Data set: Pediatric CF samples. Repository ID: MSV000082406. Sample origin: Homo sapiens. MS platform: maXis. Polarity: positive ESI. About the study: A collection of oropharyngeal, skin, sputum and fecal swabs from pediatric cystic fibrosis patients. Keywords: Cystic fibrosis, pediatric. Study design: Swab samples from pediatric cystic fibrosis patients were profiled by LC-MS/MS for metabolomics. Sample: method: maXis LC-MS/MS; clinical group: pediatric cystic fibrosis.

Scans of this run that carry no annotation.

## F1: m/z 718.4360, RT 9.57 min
s [> 30 %] | 184.070
m [10–30 %] | 237.000,264.992,283.008,283.259,293.062,311.008,311.079,329.014,333.033,339.075,349.123,367.066,367.141,395.130,423.200,424.209,497.274,498.270,525.264,715.479
w [≤ 10 %] | 185.075,193.008,227.119,255.016,301.015,312.080,321.062,323.138,377.113,385.082,423.132,451.202,469.204,556.463,716.521

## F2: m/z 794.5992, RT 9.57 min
s [> 30 %] | 184.070,735.525,736.539,794.607
m [10–30 %] | 133.083,146.978,185.074,589.551,611.537,612.549,733.491,733.523,791.457,792.621
w [≤ 10 %] | 124.999,155.103,157.083,177.115,185.112,200.208,263.161,291.222,309.277,321.245,327.205,337.106,337.219,365.140,463.267,483.384,591.542,605.537,734.512,737.533,792.419,792.578

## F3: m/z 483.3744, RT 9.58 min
s [> 30 %] | 483.374
m [10–30 %] | 109.098
w [≤ 10 %] | 105.071,122.097,133.082,151.036,154.096,163.107,167.062,168.114,175.101,179.073,180.104,189.167,223.096,223.129,233.073,276.161,310.169,327.286,349.267,465.377,467.340,468.373,480.369,481.059,481.379

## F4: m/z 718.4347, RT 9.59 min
s [> 30 %] | 184.070,237.002,264.994,329.013,333.038,525.276
m [10–30 %] | 165.015,255.013,283.006,283.260,293.057,305.035,311.002,311.074,321.062,323.148,337.106,339.065,339.145,349.048,367.065,367.136,389.095,423.198,424.217,451.187,469.205,509.383,575.294,575.509,578.521,716.548
w [≤ 10 %] | 159.112,239.088,327.036,368.132

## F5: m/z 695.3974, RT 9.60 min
s [> 30 %] | 695.399
m [10–30 %] | 593.327,693.383
w [≤ 10 %] | 117.093,153.086,160.181,165.087,189.108,227.127,229.030,253.185,279.159,284.013,295.216,297.159,327.214,339.324,345.130,367.151,399.229,415.232,415.296,419.207,448.194,466.208,521.274,565.265,594.334,596.344,621.321,622.329,639.328,679.487,692.455,693.468,693.509

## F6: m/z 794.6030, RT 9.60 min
s [> 30 %] | 184.070,735.528,794.594
m [10–30 %] | 309.278,310.283,365.126,605.542,734.515,736.535,792.585
w [≤ 10 %] | 124.997,131.066,146.981,184.172,185.114,185.132,307.302,315.294,337.099,367.152,483.391,549.291,589.551,590.551,590.589,609.516,611.532,613.525,660.667,724.415,727.418,733.497,737.532,755.505,791.564,792.417

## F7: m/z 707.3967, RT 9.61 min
s [> 30 %] | 707.396
m [10–30 %] | 184.070,651.335
w [≤ 10 %] | 223.017,225.035,267.011,269.025,287.027,295.007,297.021,305.037,313.016,314.014,315.031,316.034,333.037,334.039,361.105,371.092,389.094,475.185,505.274,521.214,533.273,534.272,577.263,578.260,579.275,595.269,605.322,607.343,633.323,634.316,652.333,653.344,654.344

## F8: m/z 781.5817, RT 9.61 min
s [> 30 %] | 117.087,157.118,175.130,186.121,215.144,233.172,291.213,407.297,505.333
m [10–30 %] | 115.072,204.152,234.176,242.185,244.162,251.184,262.193,273.185,299.725,302.201,309.228,349.256,360.254,367.262,389.252,425.311,447.292,465.340,523.386,541.390,563.378,621.418,674.501,679.462,737.500,779.452,781.577

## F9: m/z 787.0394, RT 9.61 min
s [> 30 %] | 184.070,784.564,787.039
m [10–30 %] | 117.088,157.119,175.127,186.120,215.141,233.171,244.162,273.183,302.206,331.213,389.251,447.291,505.333,563.375,621.417,783.562,784.064,785.066
w [≤ 10 %] | 157.096,159.135,206.136,234.177,291.214,302.709,390.257,448.294,503.311,506.336,561.359,564.375,679.461,737.503,775.545

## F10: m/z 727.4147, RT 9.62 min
s [> 30 %] | 727.414
m [10–30 %] | 146.981,361.272,542.496,543.488,544.503,668.490,723.390,724.395,725.409
w [≤ 10 %] | 97.061,107.080,117.087,184.068,203.182,251.020,295.009,337.272,339.281,362.272,363.288,364.248,392.279,461.245,509.272,533.308,541.214,545.512,585.521,586.525,666.479,667.478,671.362,672.359,724.482,725.588

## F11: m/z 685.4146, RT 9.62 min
s [> 30 %] | 225.037,295.007,297.023,313.015,315.033
m [10–30 %] | 223.018,249.001,251.017,267.008,269.029,314.011,323.074
w [≤ 10 %] | 76.954,133.079,179.024,180.030,207.023,226.045,241.031,257.028,276.996,280.988,293.059,296.004,298.025,316.043,333.043,369.087,371.092,379.137,425.344,627.373,682.485,682.596,683.415,683.471

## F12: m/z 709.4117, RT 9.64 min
s [> 30 %] | 707.399,709.411
w [≤ 10 %] | 184.068,297.021,316.037,475.200,577.258,579.276,607.346,651.334,652.336,653.347,654.358

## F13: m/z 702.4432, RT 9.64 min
s [> 30 %] | 184.070,295.006,297.023,313.017,315.032,371.096
m [10–30 %] | 223.021,225.037,248.997,267.011,298.024,316.036,323.074,369.079,427.156
w [≤ 10 %] | 207.024,221.006,251.016,268.015,269.024,276.993,279.014,296.008,333.038,337.270,351.071,353.078,372.101,379.137,425.141,428.161,435.197,483.222

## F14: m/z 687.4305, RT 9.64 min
s [> 30 %] | 297.022,315.033
m [10–30 %] | 225.037,249.002,295.006,298.025,313.015,371.096
w [≤ 10 %] | 207.029,211.022,223.024,226.041,227.132,229.032,251.017,255.014,267.012,269.027,279.013,283.009,299.035,301.020,316.040,323.151,333.046,353.084,357.081,379.135,427.156,509.381,685.496

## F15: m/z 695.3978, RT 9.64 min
s [> 30 %] | 695.397
m [10–30 %] | 593.334
w [≤ 10 %] | 91.052,95.084,121.098,164.924,189.109,213.142,227.123,229.028,239.087,239.152,245.151,267.203,287.039,302.023,303.016,365.145,415.316,465.193,489.351,491.368,507.363,519.247,521.272,523.543,565.280,595.347,621.323,639.328,662.502,692.485,692.901,693.376,693.456,693.525

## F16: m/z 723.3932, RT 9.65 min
s [> 30 %] | 723.391
m [10–30 %] | 184.070,667.327
w [≤ 10 %] | 109.058,109.098,175.144,189.125,283.262,284.267,295.151,305.040,333.037,334.033,341.077,361.273,364.262,367.135,389.096,390.100,424.199,445.159,521.268,523.214,542.492,555.213,585.524,611.268,613.286,666.481,668.328,668.493,669.347,679.436,720.565,721.413,721.503

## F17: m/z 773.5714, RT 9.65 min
s [> 30 %] | 184.070
m [10–30 %] | 117.086,157.120,175.127,233.171,407.294,707.401,770.574,771.607
w [≤ 10 %] | 115.071,164.008,176.128,185.077,186.121,192.153,215.164,273.177,291.214,292.235,309.226,313.192,349.260,361.269,367.269,387.288,389.248,445.288,465.351,505.339,579.324,709.417,737.499,769.512,769.591,769.639,771.488

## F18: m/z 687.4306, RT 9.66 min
s [> 30 %] | 297.022,315.032
m [10–30 %] | 225.036,251.018,295.007,298.025,316.036,371.097
w [≤ 10 %] | 205.008,207.024,211.022,223.022,229.030,249.004,267.011,269.026,279.010,301.013,313.014,333.044,353.091,357.080,427.162,685.461,685.518

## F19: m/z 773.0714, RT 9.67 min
s [> 30 %] | 184.070
m [10–30 %] | 117.085,175.130,185.074,233.174,291.222,361.267,769.605,770.611,771.532
w [≤ 10 %] | 89.048,99.075,157.118,186.120,215.165,244.168,293.212,297.070,331.207,389.246,423.103,423.127,427.349,447.300,479.216,483.355,563.379,609.337,621.419,629.536,635.553,707.406,709.419,729.492,754.550,769.491

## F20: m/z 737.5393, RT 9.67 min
s [> 30 %] | 414.298,415.306
m [10–30 %] | 735.430
w [≤ 10 %] | 115.071,145.081,175.129,184.071,203.123,204.149,215.151,221.153,241.175,249.121,261.165,279.183,299.729,305.250,310.243,311.275,319.214,331.250,337.254,339.256,365.131,416.301,432.309,533.321,563.391,565.396,599.436,680.471,681.474,718.547,723.551,734.578,735.527

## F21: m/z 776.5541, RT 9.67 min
s [> 30 %] | 115.071,117.086,137.099,175.131,184.069,233.172,772.617,773.617
m [10–30 %] | 157.119,159.132,176.139,185.071,186.122,204.153,215.160,289.198,291.217,302.208,361.265,367.056,367.264,387.291,389.250,447.293,465.369,558.421,616.464,621.423,635.547,636.549,707.405,709.413,773.541,774.536,774.613,776.554

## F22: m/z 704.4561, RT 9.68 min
s [> 30 %] | 184.070,297.022,315.032
m [10–30 %] | 225.036,249.001,267.012,295.007,298.025,313.016,316.033,323.073,371.096,427.159
w [≤ 10 %] | 179.029,221.004,223.022,251.017,269.027,279.009,287.025,299.022,305.038,305.066,314.018,333.038,337.104,351.070,353.086,369.080,379.139,428.159,483.223,577.257,651.335,701.462,701.503

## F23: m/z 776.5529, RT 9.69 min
s [> 30 %] | 115.070,175.129,184.071,233.173,291.210,349.058,349.257,361.269,379.175,479.189,535.249,609.322,635.529,773.617,774.570,774.625,776.546
m [10–30 %] | 117.088,133.078,305.248,367.067,387.295,389.252,391.281,423.129,425.304,463.314,523.383,541.406,553.277,707.399,772.538,772.623,773.464,773.525,774.475

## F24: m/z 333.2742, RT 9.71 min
s [> 30 %] | 105.028,149.056
m [10–30 %] | 150.061
w [≤ 10 %] | 151.055,191.067,262.158

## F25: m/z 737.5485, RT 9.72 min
s [> 30 %] | 365.134,413.263,414.268,414.297,599.425,735.432
m [10–30 %] | 139.069,177.122,184.067,203.121,279.164,337.105,366.135,378.273,415.298,439.276,455.278,720.550,733.534,735.470,735.564
w [≤ 10 %] | 126.134,133.090,133.102,207.133,227.213,243.220,256.187,286.203,297.214,339.260,343.212,361.272,429.291,600.418,733.499

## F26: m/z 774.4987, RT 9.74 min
s [> 30 %] | 184.070
m [10–30 %] | 157.118,349.056,377.124,423.122,479.191,771.617,772.530,772.621
w [≤ 10 %] | 115.071,117.088,164.001,165.164,175.132,185.070,233.173,275.058,283.109,294.065,305.062,305.098,309.284,321.059,337.108,361.273,367.063,379.172,385.266,405.119,451.190,453.257,535.255,594.505,770.590,771.517,772.447

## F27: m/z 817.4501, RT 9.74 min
s [> 30 %] | 184.068,815.559,817.445
m [10–30 %] | 117.088,245.141,315.286,343.098,413.270,608.344,625.356,814.647,815.666
w [≤ 10 %] | 105.067,131.064,146.982,147.111,151.110,157.100,175.150,204.159,233.084,241.035,264.215,287.031,309.279,311.218,357.155,363.071,365.128,465.143,471.346,478.358,564.392,813.617,814.582,815.425

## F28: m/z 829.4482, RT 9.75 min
s [> 30 %] | 184.071,829.450
m [10–30 %] | 309.282,825.569,826.604,827.607
w [≤ 10 %] | 137.093,139.036,144.077,156.100,171.134,234.236,259.026,277.212,279.132,290.218,315.086,325.022,331.275,337.101,365.140,401.257,407.211,420.195,536.329,543.230,591.367,647.507,681.462,700.304,767.538,769.484,772.480,773.379,826.556,827.056

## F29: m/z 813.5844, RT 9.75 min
s [> 30 %] | 175.130,184.069,233.173,811.565
m [10–30 %] | 117.086,157.103,157.124,244.173,273.184,287.042,291.213,315.286,343.095,349.254,389.246,465.332,537.196,563.371,585.362,621.424,667.319,809.614,810.581
w [≤ 10 %] | 176.131,234.176,316.288,331.236,344.100,399.168,407.295,534.777,619.422,672.477,679.448,732.553,794.471

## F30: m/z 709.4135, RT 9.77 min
s [> 30 %] | 709.414
m [10–30 %] | 184.071,707.481
w [≤ 10 %] | 121.063,131.082,135.114,149.114,153.088,185.069,186.076,208.038,212.167,213.162,225.036,255.145,255.216,270.022,297.023,298.026,315.034,316.041,317.042,335.058,337.109,365.137,366.138,371.090,552.284,579.279,580.282,597.285,617.482,653.299,653.352,654.347,707.391

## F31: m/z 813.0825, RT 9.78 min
s [> 30 %] | 157.120,175.130,184.070,186.120,215.144,233.174,244.164,331.233,389.249,447.290,809.595,810.604,811.557,813.081
m [10–30 %] | 115.070,117.086,176.136,251.183,273.186,283.265,287.038,291.217,320.236,343.098,349.254,407.299,425.309,455.227,505.334,585.360,586.367,621.407,679.451,737.496,809.692,811.108

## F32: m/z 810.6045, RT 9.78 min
s [> 30 %] | 117.086,133.082,157.119,175.129,184.070,215.144,233.174,262.195,283.260,291.213,585.363,808.577,808.688,810.600
m [10–30 %] | 115.070,159.136,186.122,234.174,244.165,302.205,309.225,320.231,349.253,357.770,367.267,389.247,407.295,425.314,447.293,465.343,523.374,563.383,616.462,679.457,790.588,807.577

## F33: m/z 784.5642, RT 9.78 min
s [> 30 %] | 117.087,184.070,781.457,782.566,784.572
m [10–30 %] | 115.071,157.118,159.137,175.128,185.115,191.135,214.137,233.174,387.235,389.248,393.293,425.313,445.280,619.404,737.500,780.461,781.576,782.474,783.051
w [≤ 10 %] | 251.179,270.194,291.221,325.195,339.233,483.375,503.203,505.334,563.377,621.445,624.553,642.596

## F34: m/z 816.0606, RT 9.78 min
s [> 30 %] | 186.121,813.583,813.633,816.064
m [10–30 %] | 117.087,157.119,175.127,184.069,215.142,233.169,244.165,291.219,331.205,343.099,399.172,447.291,505.338,506.332,563.372,812.573,814.087
w [≤ 10 %] | 115.073,234.176,251.183,302.200,302.705,389.256,425.302,585.361,586.366,621.425,679.466,737.505,795.564,812.621,813.083

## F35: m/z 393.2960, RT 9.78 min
s [> 30 %] | 149.020
m [10–30 %] | 121.023,150.024
w [≤ 10 %] | 91.050,105.060,111.113,117.067,131.080,143.083,167.037,182.095,191.074,237.156,391.190

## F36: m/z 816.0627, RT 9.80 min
s [> 30 %] | 175.129,813.581,816.059
m [10–30 %] | 117.085,186.121,215.139,233.174,244.161,273.184,291.214,302.204,331.209,389.250,447.293,505.335,563.380,621.423,679.457,680.460,737.501,812.576,812.614,813.082,813.619
w [≤ 10 %] | 157.125,184.070,206.138,315.288,344.101,349.250,360.256,371.241,448.297,506.340,795.558,814.085

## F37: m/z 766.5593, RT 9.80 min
s [> 30 %] | 117.087,283.260,764.659,766.554
m [10–30 %] | 133.081,151.095,157.115,158.123,175.132,184.072,199.130,200.120,206.135,215.163,221.144,233.172,237.141,284.261,309.279,319.204,393.314,395.266,407.303,447.323,470.327,528.383,600.448,627.544,628.533,709.491,710.510,762.553,762.613,763.584,764.582,765.013

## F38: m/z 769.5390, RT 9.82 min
s [> 30 %] | 175.131,184.070,767.526,769.536
m [10–30 %] | 87.037,99.074,115.071,117.087,145.082,157.119,176.136,192.150,200.118,203.129,233.170,258.168,261.166,262.202,279.178,287.177,320.212,341.298,349.257,386.806,425.375,435.296,465.328,621.422,627.528,709.507,765.433,765.656,766.448,766.552,767.055,767.431

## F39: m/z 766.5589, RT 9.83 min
s [> 30 %] | 157.120,175.131,283.260,764.658
m [10–30 %] | 99.074,115.071,117.086,159.133,184.069,191.122,195.097,199.132,200.123,203.121,233.179,279.180,319.209,359.204,360.213,377.250,395.263,407.296,417.244,435.316,531.884,533.329,627.526,707.502,709.509,763.454,763.570
w [≤ 10 %] | 141.127,234.172,371.225,470.329,679.464

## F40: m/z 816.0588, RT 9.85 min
s [> 30 %] | 186.120,813.582,816.060
m [10–30 %] | 117.087,175.129,215.142,233.172,244.162,273.183,291.212,302.203,331.220,389.248,447.293,505.329,563.375,621.414,679.457,737.503,813.080,814.082
w [≤ 10 %] | 115.070,157.101,157.118,206.135,234.174,302.705,313.196,360.247,448.297,561.357,622.418,680.466,735.484,738.506,795.531
